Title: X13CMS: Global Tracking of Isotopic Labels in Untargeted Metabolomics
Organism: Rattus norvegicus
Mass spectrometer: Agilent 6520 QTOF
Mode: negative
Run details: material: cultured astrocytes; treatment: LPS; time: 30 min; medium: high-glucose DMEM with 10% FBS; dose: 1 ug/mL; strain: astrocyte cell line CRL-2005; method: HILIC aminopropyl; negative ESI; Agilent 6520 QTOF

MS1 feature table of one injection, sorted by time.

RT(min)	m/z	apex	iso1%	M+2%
15.40	1282.953	4.0e3	-	-
15.40	1229.950	3.3e3	-	-
15.40	1242.436	2.7e3	-	-
15.40	1271.960	2.6e3	89	-
15.40	1201.462	2.5e3	-	-
15.41	814.983	6.3e3	-	-
15.41	1323.958	4.3e3	88	-
15.41	785.504	4.1e3	-	-
15.41	1008.974	3.6e3	-	-
15.41	1048.474	3.5e3	163	-
15.41	389.112	3.4e3	-	-
15.41	1007.477	3.3e3	185	-
15.41	1171.478	2.9e3	-	-
15.41	1363.962	2.6e3	114	110
15.43	60.018	1.1e4	-	-
15.43	965.976	5.6e3	-	-
15.43	1241.956	4.9e3	88	-
15.43	797.511	4.2e3	-	-
15.43	1281.969	3.3e3	-	-
15.43	1130.476	3.2e3	165	-
15.44	895.987	9.1e3	-	-
15.44	1212.974	4.9e3	-	-
15.44	1224.495	3.8e3	-	-
15.44	1375.980	3.7e3	-	-
15.44	1254.477	3.6e3	-	-
15.44	1405.956	3.6e3	89	-
15.44	1269.962	3.2e3	-	-
15.44	773.484	3.1e3	-	-
15.44	1421.969	2.7e3	-	-
15.44	1237.993	2.5e3	-	-
15.46	813.985	7.3e3	-	-
15.46	1089.971	5.9e3	-	-
15.46	1142.495	4.2e3	142	-
15.46	1458.967	2.8e3	-	-
15.46	1581.962	2.6e3	-	-
15.47	855.990	1.1e4	-	-
15.47	1171.973	5.2e3	67	-
15.47	1265.487	3.3e3	-	-
15.47	181.064	3.1e3	-	-
15.47	1311.963	3.0e3	-	-
15.47	1487.962	3.0e3	-	-
15.47	1277.499	3.0e3	-	-
15.47	1187.969	2.7e3	-	-
15.47	1534.975	2.6e3	-	-
15.47	803.972	2.5e3	-	-
15.47	1353.951	2.5e3	-	-
15.49	867.009	1.3e4	-	-
15.49	1019.991	1.1e4	-	-
15.49	1059.990	8.2e3	66	-
15.49	1101.495	4.9e3	-	-
15.49	1129.978	4.9e3	-	-
15.49	1183.493	4.3e3	183	-
15.49	1363.979	3.4e3	-	-
15.49	1394.974	3.3e3	-	-
15.51	820.993	1.3e4	-	-
15.51	827.012	5.9e3	-	-
15.51	1006.971	5.7e3	-	-
15.51	1294.971	4.4e3	-	-
15.51	814.487	3.9e3	-	-
15.51	1441.988	3.1e3	-	-
15.51	1225.991	3.0e3	-	-
15.51	1307.988	3.0e3	-	-
15.51	1272.978	2.9e3	-	-
15.51	1366.966	2.7e3	-	-
15.51	1336.454	2.7e3	-	-
15.51	1324.436	2.6e3	-	-
15.51	1283.459	2.5e3	-	-
15.51	1434.947	2.5e3	-	-
15.52	826.022	1.1e4	-	-
15.52	977.989	9.0e3	59	-
15.52	896.986	7.5e3	-	-
15.52	903.992	3.8e3	-	-
15.52	1229.969	2.7e3	-	-
15.52	112.984	2.5e3	-	-
15.54	1170.971	4.5e3	-	-
15.54	1167.011	3.2e3	-	-
15.54	1292.992	3.0e3	-	-
15.54	1117.982	2.8e3	-	-
15.55	1100.994	1.4e4	67	-
15.55	1195.004	6.6e3	-	-
15.55	1253.973	5.5e3	66	-
15.55	1137.000	3.9e3	-	-
15.55	61.020	3.5e3	-	-
15.55	1388.981	3.3e3	-	-
15.55	1257.979	2.9e3	-	-
15.55	940.005	2.9e3	-	-
15.55	745.010	2.7e3	-	-
15.55	1044.519	2.7e3	-	-
15.57	949.511	7.4e3	-	-
15.57	1141.988	6.5e3	-	-
15.57	826.508	5.6e3	-	-
15.57	1047.978	5.5e3	-	-
15.57	838.523	4.7e3	-	-
15.57	1236.511	4.0e3	-	-
15.57	1318.509	2.9e3	-	-
15.57	1202.973	2.7e3	-	-
15.57	1249.977	2.5e3	-	-
15.59	978.988	7.8e3	-	-
15.59	1060.989	7.7e3	46	-
15.59	1154.512	4.8e3	69	-
